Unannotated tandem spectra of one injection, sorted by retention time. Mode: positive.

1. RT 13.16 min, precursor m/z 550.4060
171.149 = 100, 137.138 = 94, 199.175 = 86, 109.102 = 84, 227.199 = 68, 532.302 = 68, 257.119 = 65, 106.073 = 58, 533.463 = 52, 547.466 = 48

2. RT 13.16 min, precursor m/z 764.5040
764.511 = 100, 377.225 = 15, 549.425 = 14, 608.356 = 14, 661.454 = 13, 239.137 = 13, 554.382 = 13, 563.306 = 12, 682.987 = 12, 432.146 = 11

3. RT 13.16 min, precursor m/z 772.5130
772.521 = 100, 524.323 = 4, 728.821 = 3, 369.118 = 3, 669.624 = 3, 324.829 = 3, 705.088 = 3, 464.292 = 3, 547.265 = 3, 233.173 = 2

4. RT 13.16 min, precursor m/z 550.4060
550.407 = 100, 387.976 = 78, 170.071 = 54, 294.215 = 44, 147.103 = 38, 392.318 = 35, 509.342 = 35, 439.278 = 34, 199.175 = 32, 283.290 = 32

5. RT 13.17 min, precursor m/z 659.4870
659.492 = 100, 618.426 = 42, 101.063 = 36, 473.345 = 23, 101.055 = 19, 219.184 = 14, 447.361 = 14, 291.159 = 13, 616.539 = 13, 598.558 = 13

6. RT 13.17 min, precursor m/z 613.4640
335.260 = 100, 613.455 = 98, 595.468 = 82, 133.092 = 62, 197.127 = 62, 336.262 = 50, 576.514 = 44, 261.225 = 44, 358.190 = 42, 133.085 = 37

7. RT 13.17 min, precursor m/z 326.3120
285.109 = 100, 285.340 = 33, 200.094 = 28, 291.060 = 27, 202.864 = 25, 286.994 = 23, 185.127 = 22, 198.126 = 21, 287.026 = 21, 203.089 = 20

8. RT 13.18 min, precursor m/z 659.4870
101.060 = 100, 603.325 = 91, 107.087 = 81, 133.104 = 81, 555.518 = 79, 492.316 = 70, 220.094 = 60, 347.178 = 60, 371.235 = 60, 477.321 = 60

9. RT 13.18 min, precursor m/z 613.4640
337.285 = 100, 595.465 = 94, 539.437 = 66, 452.363 = 64, 273.193 = 60, 259.210 = 45, 335.263 = 44, 119.086 = 42, 185.222 = 41, 577.531 = 41

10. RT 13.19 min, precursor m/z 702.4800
702.490 = 100, 355.069 = 59, 371.105 = 42, 429.094 = 37, 341.016 = 26, 356.070 = 19, 372.107 = 15, 223.062 = 13, 446.118 = 12, 281.051 = 10

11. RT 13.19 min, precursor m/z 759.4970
759.503 = 100, 476.277 = 6, 447.378 = 5, 455.417 = 3, 207.100 = 3, 190.134 = 3, 494.230 = 3, 701.532 = 3, 716.525 = 3, 175.130 = 3

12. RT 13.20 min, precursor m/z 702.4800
355.072 = 100, 371.103 = 73, 429.090 = 64, 356.068 = 31, 341.018 = 29, 372.107 = 27, 430.098 = 24, 281.049 = 24, 356.083 = 21, 223.065 = 17

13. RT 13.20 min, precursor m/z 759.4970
759.487 = 100, 529.464 = 31, 702.473 = 20, 282.073 = 19, 589.458 = 16, 131.065 = 15, 184.070 = 12, 490.364 = 12, 113.054 = 11, 723.571 = 11

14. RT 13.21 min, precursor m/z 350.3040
112.078 = 100, 97.105 = 63, 86.097 = 61, 69.068 = 44, 154.124 = 42, 81.075 = 40, 109.099 = 36, 207.138 = 31, 263.123 = 31, 305.255 = 31

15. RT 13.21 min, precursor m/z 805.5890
805.599 = 100, 583.402 = 12, 364.207 = 11, 641.960 = 10, 622.428 = 10, 505.339 = 10, 210.143 = 7, 266.016 = 7, 215.151 = 6, 748.521 = 5

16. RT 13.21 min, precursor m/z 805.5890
805.601 = 100, 529.354 = 11, 591.252 = 7, 307.219 = 5, 509.189 = 5, 496.333 = 5, 679.567 = 4, 356.181 = 4, 101.100 = 4, 186.127 = 4

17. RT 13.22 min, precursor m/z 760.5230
477.314 = 100, 696.229 = 67, 133.086 = 55, 453.407 = 42, 503.260 = 42, 647.424 = 34, 121.103 = 31, 184.082 = 30, 623.395 = 30, 743.651 = 30

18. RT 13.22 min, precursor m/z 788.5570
788.555 = 100, 753.562 = 6, 545.475 = 5, 143.110 = 4, 579.486 = 3, 729.717 = 3, 447.356 = 3, 117.094 = 3, 647.507 = 3, 773.846 = 3

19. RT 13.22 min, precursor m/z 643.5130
600.441 = 100, 471.275 = 49, 312.761 = 45, 640.303 = 42, 433.252 = 34, 114.094 = 33, 625.497 = 33, 362.126 = 30, 431.349 = 30, 221.120 = 29

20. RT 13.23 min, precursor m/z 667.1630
341.022 = 100, 429.084 = 31, 355.066 = 18, 355.078 = 15, 281.059 = 14, 356.078 = 14, 429.070 = 10, 321.661 = 10, 584.966 = 9, 573.498 = 8

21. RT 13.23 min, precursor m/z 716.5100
575.505 = 100, 613.562 = 19, 447.258 = 17, 503.381 = 14, 425.285 = 13, 399.209 = 12, 597.286 = 12, 676.162 = 11, 121.064 = 11, 629.519 = 11

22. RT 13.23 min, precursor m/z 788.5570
788.566 = 100, 688.438 = 4, 599.398 = 3, 771.497 = 3, 416.211 = 3, 786.971 = 3, 517.382 = 2, 731.558 = 2, 533.409 = 2, 423.733 = 2

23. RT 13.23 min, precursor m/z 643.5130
625.534 = 100, 159.126 = 57, 584.434 = 55, 468.397 = 48, 528.363 = 39, 492.813 = 32, 441.066 = 31, 579.907 = 31, 245.142 = 30, 429.469 = 30

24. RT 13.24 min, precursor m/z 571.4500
325.310 = 100, 248.066 = 89, 529.332 = 89, 427.398 = 87, 533.482 = 84, 247.064 = 76, 95.093 = 65, 554.503 = 65, 159.992 = 62, 329.279 = 59

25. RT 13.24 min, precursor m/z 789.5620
117.094 = 100, 441.299 = 96, 515.491 = 72, 631.286 = 70, 755.536 = 60, 772.789 = 60, 765.662 = 57, 467.790 = 55, 490.176 = 53, 503.384 = 53

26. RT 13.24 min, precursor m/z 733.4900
733.494 = 100, 501.438 = 10, 618.546 = 8, 224.098 = 8, 592.506 = 8, 715.605 = 7, 370.271 = 6, 455.223 = 6, 481.408 = 6, 319.258 = 5

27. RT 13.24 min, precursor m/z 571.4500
247.055 = 100, 247.066 = 99, 400.254 = 96, 535.492 = 79, 123.129 = 60, 166.052 = 56, 447.419 = 56, 531.358 = 53, 325.324 = 51, 375.143 = 51

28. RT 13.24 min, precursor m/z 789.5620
789.565 = 100, 441.287 = 9, 441.307 = 8, 685.472 = 6, 337.156 = 3, 726.501 = 3, 633.411 = 3, 685.506 = 2, 307.220 = 2, 631.376 = 2

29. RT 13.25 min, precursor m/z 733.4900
111.116 = 100, 489.428 = 94, 503.424 = 86, 692.392 = 77, 459.064 = 74, 484.395 = 71, 674.615 = 71, 441.386 = 69, 484.257 = 69, 715.544 = 69

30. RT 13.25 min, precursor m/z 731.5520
366.377 = 100, 366.361 = 43, 690.433 = 28, 315.207 = 27, 714.565 = 23, 402.140 = 20, 99.085 = 18, 541.435 = 18, 213.109 = 17, 293.146 = 16

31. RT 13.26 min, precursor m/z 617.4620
617.458 = 100, 412.365 = 23, 109.102 = 21, 533.229 = 20, 513.475 = 19, 599.496 = 19, 411.329 = 16, 343.210 = 16, 125.100 = 13, 261.222 = 12

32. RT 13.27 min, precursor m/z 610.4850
152.108 = 100, 592.498 = 74, 341.313 = 61, 252.193 = 37, 253.202 = 27, 252.206 = 23, 326.228 = 19, 465.404 = 18, 98.106 = 15, 326.245 = 13

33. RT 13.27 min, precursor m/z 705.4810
357.094 = 100, 661.444 = 76, 601.966 = 69, 199.156 = 63, 621.424 = 63, 605.324 = 48, 668.420 = 48, 445.398 = 47, 527.300 = 47, 615.600 = 45

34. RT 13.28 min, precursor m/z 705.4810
705.476 = 100, 115.083 = 56, 607.411 = 38, 613.908 = 38, 517.404 = 32, 604.406 = 32, 349.172 = 31, 351.165 = 31, 670.806 = 30, 677.458 = 30

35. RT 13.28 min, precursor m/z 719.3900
437.925 = 100, 301.071 = 83, 441.321 = 74, 683.472 = 70, 651.108 = 59, 519.028 = 57, 533.505 = 51, 660.539 = 44, 301.721 = 39, 684.617 = 39

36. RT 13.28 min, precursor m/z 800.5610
800.560 = 100, 591.393 = 11, 465.688 = 8, 229.118 = 7, 250.176 = 7, 467.371 = 7, 359.267 = 6, 719.943 = 6, 266.169 = 6, 715.555 = 6

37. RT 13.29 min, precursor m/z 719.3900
719.397 = 100, 441.300 = 10, 683.469 = 8, 301.066 = 8, 459.429 = 7, 433.231 = 6, 443.422 = 6, 647.441 = 6, 645.542 = 5, 599.456 = 5

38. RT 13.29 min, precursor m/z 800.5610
110.079 = 100, 563.388 = 79, 544.328 = 59, 117.091 = 49, 718.975 = 49, 614.496 = 39, 291.192 = 37, 487.333 = 37, 716.982 = 37, 360.305 = 34

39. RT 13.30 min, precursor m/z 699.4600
699.469 = 100, 551.448 = 9, 639.494 = 8, 653.455 = 7, 616.990 = 7, 80.065 = 7, 369.078 = 6, 643.441 = 6, 365.239 = 6, 659.441 = 5

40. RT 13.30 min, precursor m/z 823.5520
823.560 = 100, 710.518 = 8, 118.060 = 4, 730.566 = 4, 347.191 = 4, 74.098 = 4, 202.138 = 3, 441.296 = 3, 805.557 = 3, 283.840 = 3

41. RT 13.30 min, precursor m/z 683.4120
666.651 = 100, 647.466 = 27, 666.623 = 24, 211.089 = 24, 665.596 = 21, 656.370 = 17, 300.291 = 17, 631.538 = 16, 211.102 = 15, 490.294 = 11

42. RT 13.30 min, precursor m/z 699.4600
699.467 = 100, 478.277 = 12, 639.596 = 6, 664.470 = 6, 690.599 = 5, 313.278 = 5, 277.263 = 5, 469.207 = 4, 472.314 = 4, 406.410 = 4

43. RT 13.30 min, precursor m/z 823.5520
823.556 = 100, 370.313 = 10, 764.511 = 5, 173.124 = 4, 591.507 = 4, 659.002 = 4, 330.215 = 4, 457.203 = 3, 674.499 = 3, 191.187 = 3

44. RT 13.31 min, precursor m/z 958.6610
617.517 = 100, 261.223 = 59, 339.294 = 50, 340.301 = 22, 225.154 = 18, 618.509 = 17, 599.521 = 16, 923.778 = 12, 912.587 = 11, 599.497 = 10

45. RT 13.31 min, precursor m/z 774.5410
774.548 = 100, 736.486 = 3, 732.527 = 3, 721.604 = 2, 419.324 = 2, 363.241 = 2, 587.607 = 2, 633.466 = 2, 336.140 = 2, 246.155 = 2

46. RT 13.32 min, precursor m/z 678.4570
405.206 = 100, 473.345 = 50, 227.127 = 35, 483.380 = 34, 643.441 = 34, 483.361 = 16, 125.101 = 16, 473.327 = 15, 171.107 = 13, 484.368 = 13

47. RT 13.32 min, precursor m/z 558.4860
541.502 = 100, 282.278 = 98, 265.290 = 86, 540.496 = 76, 250.259 = 58, 300.254 = 54, 522.487 = 50, 553.055 = 49, 268.266 = 39, 301.316 = 39

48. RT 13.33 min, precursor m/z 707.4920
707.488 = 100, 513.567 = 19, 663.464 = 9, 627.515 = 8, 562.495 = 7, 645.615 = 6, 627.539 = 6, 664.457 = 6, 663.486 = 6, 177.109 = 5

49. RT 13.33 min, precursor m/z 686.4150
476.335 = 100, 506.350 = 93, 459.706 = 56, 175.140 = 53, 351.310 = 43, 667.635 = 43, 103.061 = 39, 669.399 = 39, 290.217 = 37, 573.535 = 36

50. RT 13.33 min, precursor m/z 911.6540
493.352 = 100, 911.659 = 38, 441.285 = 33, 441.302 = 32, 494.364 = 23, 591.268 = 18, 442.305 = 16, 494.381 = 13, 893.674 = 11, 229.980 = 10

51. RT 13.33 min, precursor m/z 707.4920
707.486 = 100, 175.138 = 13, 267.275 = 13, 588.449 = 13, 671.416 = 12, 627.557 = 10, 644.437 = 9, 323.150 = 8, 137.058 = 7, 377.367 = 7

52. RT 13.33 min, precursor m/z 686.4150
628.583 = 100, 646.372 = 99, 645.383 = 70, 649.450 = 62, 429.095 = 59, 71.087 = 55, 133.089 = 55, 513.430 = 50, 472.386 = 48, 282.291 = 47

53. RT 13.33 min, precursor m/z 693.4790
381.267 = 100, 493.372 = 91, 395.243 = 38, 353.226 = 37, 592.513 = 36, 632.505 = 36, 224.173 = 33, 115.077 = 32, 648.476 = 32, 261.146 = 29

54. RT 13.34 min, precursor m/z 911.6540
493.352 = 100, 441.298 = 100, 494.353 = 26, 911.655 = 25, 392.311 = 18, 903.618 = 14, 461.933 = 11, 493.320 = 10, 273.189 = 9, 625.445 = 9

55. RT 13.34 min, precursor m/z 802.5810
428.924 = 100, 762.442 = 98, 388.215 = 50, 554.456 = 46, 617.501 = 46, 518.372 = 42, 766.491 = 42, 614.470 = 40, 697.557 = 38, 115.067 = 36

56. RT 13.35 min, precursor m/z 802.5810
802.585 = 100, 292.191 = 5, 197.161 = 4, 497.094 = 3, 463.384 = 3, 626.394 = 3, 217.155 = 2, 126.079 = 2, 186.125 = 2, 333.168 = 2

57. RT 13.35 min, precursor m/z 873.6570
873.669 = 100, 371.253 = 15, 798.546 = 12, 355.070 = 12, 441.282 = 11, 846.608 = 10, 299.724 = 10, 597.190 = 9, 557.523 = 9, 806.588 = 8

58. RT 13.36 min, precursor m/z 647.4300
391.214 = 100, 459.329 = 63, 505.345 = 44, 505.367 = 42, 469.792 = 41, 211.104 = 40, 437.378 = 39, 585.569 = 38, 437.343 = 35, 109.099 = 35

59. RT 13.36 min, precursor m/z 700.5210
495.403 = 100, 399.232 = 85, 495.419 = 85, 399.246 = 70, 496.412 = 50, 665.518 = 42, 227.129 = 40, 511.402 = 36, 227.142 = 36, 381.234 = 33

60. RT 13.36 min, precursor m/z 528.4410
510.452 = 100, 511.458 = 45, 126.090 = 19, 127.073 = 15, 133.086 = 9, 528.447 = 9, 127.081 = 7, 219.049 = 6, 468.416 = 5, 97.101 = 5

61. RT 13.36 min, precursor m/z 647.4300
211.095 = 100, 630.567 = 33, 505.354 = 25, 587.474 = 20, 465.010 = 18, 239.248 = 18, 630.376 = 17, 437.361 = 17, 107.083 = 15, 391.215 = 15

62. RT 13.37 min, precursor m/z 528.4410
510.452 = 100, 511.468 = 57, 528.447 = 15, 277.171 = 15, 109.068 = 12, 162.121 = 12, 528.435 = 11, 126.086 = 10, 127.071 = 8, 492.446 = 6

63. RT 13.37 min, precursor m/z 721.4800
117.103 = 100, 576.344 = 88, 691.487 = 67, 533.377 = 51, 703.596 = 48, 299.265 = 44, 235.128 = 42, 662.587 = 40, 610.907 = 39, 661.558 = 38

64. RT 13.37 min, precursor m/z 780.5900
524.360 = 100, 483.372 = 56, 592.492 = 44, 525.364 = 42, 593.499 = 37, 280.224 = 34, 762.578 = 33, 180.143 = 23, 507.352 = 21, 252.200 = 21

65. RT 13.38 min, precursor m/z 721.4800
721.488 = 100, 176.149 = 7, 252.195 = 4, 533.388 = 4, 484.337 = 3, 659.575 = 3, 564.460 = 3, 275.262 = 3, 283.124 = 2, 383.321 = 2

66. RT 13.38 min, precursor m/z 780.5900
524.357 = 100, 280.234 = 75, 252.195 = 64, 780.593 = 44, 484.373 = 34, 524.376 = 29, 762.593 = 29, 525.355 = 28, 592.502 = 26, 763.605 = 25

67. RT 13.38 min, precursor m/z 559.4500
367.958 = 100, 275.285 = 64, 537.356 = 61, 473.269 = 49, 541.453 = 43, 202.089 = 42, 166.088 = 39, 179.141 = 38, 446.893 = 36, 404.235 = 35

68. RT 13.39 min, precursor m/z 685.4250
247.068 = 100, 108.087 = 16, 248.067 = 14, 649.672 = 13, 667.643 = 11, 668.638 = 10, 649.501 = 7, 557.331 = 6, 277.785 = 5, 485.274 = 5

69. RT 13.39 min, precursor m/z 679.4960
439.378 = 100, 308.216 = 26, 563.566 = 23, 439.402 = 22, 463.280 = 18, 402.894 = 12, 406.205 = 12, 599.540 = 11, 521.313 = 10, 349.269 = 10

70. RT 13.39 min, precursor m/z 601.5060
251.209 = 100, 443.341 = 82, 236.161 = 64, 560.464 = 63, 543.496 = 53, 449.217 = 50, 555.459 = 45, 321.251 = 44, 177.051 = 42, 184.114 = 42

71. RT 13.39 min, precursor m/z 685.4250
247.070 = 100, 385.389 = 10, 441.325 = 9, 193.157 = 7, 649.562 = 7, 537.462 = 6, 585.858 = 6, 430.245 = 6, 485.261 = 6, 520.386 = 6

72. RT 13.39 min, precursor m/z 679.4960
439.382 = 100, 463.275 = 38, 101.075 = 28, 239.247 = 25, 532.823 = 14, 643.432 = 14, 635.499 = 11, 117.090 = 10, 568.507 = 9, 465.376 = 9

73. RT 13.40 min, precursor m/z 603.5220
373.255 = 100, 564.416 = 73, 139.044 = 52, 475.329 = 46, 221.121 = 43, 545.476 = 34, 401.117 = 33, 105.072 = 27, 175.151 = 27, 275.164 = 25

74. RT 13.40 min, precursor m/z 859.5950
859.588 = 100, 441.309 = 51, 441.288 = 37, 735.567 = 15, 442.319 = 15, 540.353 = 14, 432.116 = 11, 441.326 = 10, 564.469 = 7, 796.634 = 7

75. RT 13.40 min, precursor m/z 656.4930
383.246 = 100, 467.380 = 81, 383.231 = 32, 468.371 = 29, 600.405 = 12, 101.103 = 12, 197.118 = 10, 137.110 = 10, 185.128 = 9, 297.298 = 9

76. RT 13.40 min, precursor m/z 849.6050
578.372 = 100, 310.207 = 66, 301.194 = 52, 786.678 = 48, 822.538 = 47, 156.074 = 42, 330.205 = 42, 571.443 = 42, 662.525 = 41, 728.699 = 38

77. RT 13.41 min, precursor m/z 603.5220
338.164 = 100, 541.499 = 86, 585.486 = 80, 194.125 = 78, 273.195 = 67, 427.142 = 67, 163.140 = 65, 241.174 = 65, 123.120 = 57, 419.357 = 57

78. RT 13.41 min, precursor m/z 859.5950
859.584 = 100, 441.293 = 29, 800.530 = 13, 343.202 = 8, 676.521 = 8, 587.471 = 8, 441.315 = 7, 556.870 = 7, 523.276 = 6, 589.456 = 6

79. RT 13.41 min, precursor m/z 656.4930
467.377 = 100, 383.242 = 74, 467.360 = 43, 383.228 = 40, 468.388 = 29, 595.529 = 20, 286.205 = 19, 467.398 = 17, 155.102 = 15, 291.836 = 15

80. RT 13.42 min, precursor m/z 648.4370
124.130 = 100, 461.061 = 57, 391.200 = 55, 204.177 = 50, 392.230 = 50, 393.214 = 48, 361.195 = 47, 393.253 = 47, 528.412 = 43, 212.086 = 41

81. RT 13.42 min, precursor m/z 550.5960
228.146 = 100, 313.293 = 99, 282.279 = 88, 233.229 = 67, 539.098 = 59, 299.301 = 44, 439.193 = 39, 491.314 = 39, 152.038 = 36, 364.725 = 36

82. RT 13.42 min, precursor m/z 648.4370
391.214 = 100, 280.203 = 93, 437.378 = 65, 392.209 = 61, 460.355 = 57, 316.198 = 51, 449.248 = 51, 101.098 = 50, 197.089 = 50, 459.380 = 47

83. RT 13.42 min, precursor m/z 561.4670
561.465 = 100, 145.107 = 87, 312.294 = 52, 262.244 = 48, 283.179 = 42, 111.117 = 37, 139.114 = 37, 418.375 = 37, 500.504 = 37, 543.487 = 36

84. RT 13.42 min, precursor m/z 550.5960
492.459 = 100, 107.083 = 83, 533.077 = 83, 337.279 = 60, 135.114 = 49, 296.270 = 48, 295.266 = 40, 458.414 = 40, 266.173 = 36, 276.111 = 32

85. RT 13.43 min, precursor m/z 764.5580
764.567 = 100, 252.202 = 2, 508.406 = 1, 537.488 = 1, 703.580 = 1, 539.537 = 1, 662.164 = 1, 238.180 = 1, 707.503 = 1, 233.191 = 1

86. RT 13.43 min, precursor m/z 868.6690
868.667 = 100, 227.202 = 19, 228.206 = 10, 175.147 = 5, 835.572 = 5, 229.139 = 4, 787.639 = 3, 434.299 = 3, 195.059 = 3, 337.276 = 3

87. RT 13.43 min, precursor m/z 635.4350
305.181 = 100, 305.170 = 88, 365.257 = 80, 211.090 = 69, 111.048 = 64, 139.146 = 61, 200.123 = 47, 403.372 = 46, 515.856 = 37, 235.135 = 32

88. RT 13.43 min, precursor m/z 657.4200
623.509 = 100, 621.435 = 95, 133.087 = 89, 318.177 = 88, 289.057 = 74, 542.470 = 64, 468.395 = 48, 200.116 = 46, 554.489 = 46, 604.561 = 44

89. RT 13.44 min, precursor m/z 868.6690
868.671 = 100, 227.200 = 34, 228.209 = 11, 713.597 = 8, 231.164 = 8, 780.732 = 7, 413.414 = 7, 155.110 = 7, 253.295 = 6, 629.419 = 6

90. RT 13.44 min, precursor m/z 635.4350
635.439 = 100, 305.177 = 16, 241.168 = 15, 117.095 = 13, 463.010 = 12, 335.253 = 10, 423.256 = 10, 111.116 = 9, 112.079 = 9, 573.456 = 8

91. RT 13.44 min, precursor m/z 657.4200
459.285 = 100, 133.086 = 83, 470.015 = 62, 147.132 = 52, 173.133 = 52, 309.255 = 45, 277.214 = 44, 563.505 = 42, 592.442 = 42, 209.015 = 38

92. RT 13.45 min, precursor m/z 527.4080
527.414 = 100, 245.119 = 37, 109.096 = 32, 89.060 = 30, 453.273 = 26, 266.227 = 22, 479.857 = 21, 239.163 = 19, 254.254 = 19, 483.312 = 19

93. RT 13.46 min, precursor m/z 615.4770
327.252 = 100, 597.490 = 15, 337.279 = 13, 325.275 = 7, 361.280 = 7, 103.063 = 6, 129.056 = 6, 111.045 = 5, 157.103 = 5, 240.167 = 5

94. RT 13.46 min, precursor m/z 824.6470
824.639 = 100, 227.209 = 29, 227.193 = 18, 650.545 = 9, 228.199 = 9, 771.599 = 7, 136.094 = 7, 228.208 = 7, 115.078 = 6, 395.363 = 6

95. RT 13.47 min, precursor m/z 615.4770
327.254 = 100, 129.055 = 11, 597.474 = 10, 201.113 = 8, 598.482 = 8, 177.123 = 8, 163.148 = 7, 178.141 = 6, 335.255 = 6, 337.283 = 5

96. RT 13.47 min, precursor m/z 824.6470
824.648 = 100, 227.203 = 24, 491.369 = 6, 252.205 = 6, 519.327 = 5, 228.198 = 4, 762.611 = 3, 719.492 = 3, 807.617 = 3, 545.253 = 2

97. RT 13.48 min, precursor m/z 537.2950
467.225 = 100, 327.091 = 93, 467.242 = 84, 397.157 = 72, 468.231 = 54, 468.248 = 40, 408.189 = 30, 281.290 = 27, 398.164 = 25, 227.955 = 23

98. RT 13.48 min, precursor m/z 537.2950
467.246 = 100, 397.157 = 39, 467.223 = 31, 327.073 = 20, 282.285 = 18, 137.140 = 14, 305.294 = 13, 468.262 = 12, 111.120 = 11, 398.169 = 11

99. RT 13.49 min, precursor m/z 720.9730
720.981 = 100, 639.600 = 11, 157.100 = 9, 193.199 = 9, 305.107 = 9, 448.271 = 9, 107.086 = 9, 306.198 = 8, 693.493 = 8, 659.508 = 8

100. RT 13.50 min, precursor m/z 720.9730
720.981 = 100, 237.199 = 24, 143.096 = 21, 699.481 = 19, 655.965 = 16, 318.198 = 15, 277.222 = 13, 218.132 = 12, 108.089 = 12, 209.079 = 12

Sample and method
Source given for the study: cover crops
Preparation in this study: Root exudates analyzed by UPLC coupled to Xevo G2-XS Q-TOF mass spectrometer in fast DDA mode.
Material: root exudate
Title: CoverCrop RootExudates LCMS/MS DDA
Tags: cover crops
MassIVE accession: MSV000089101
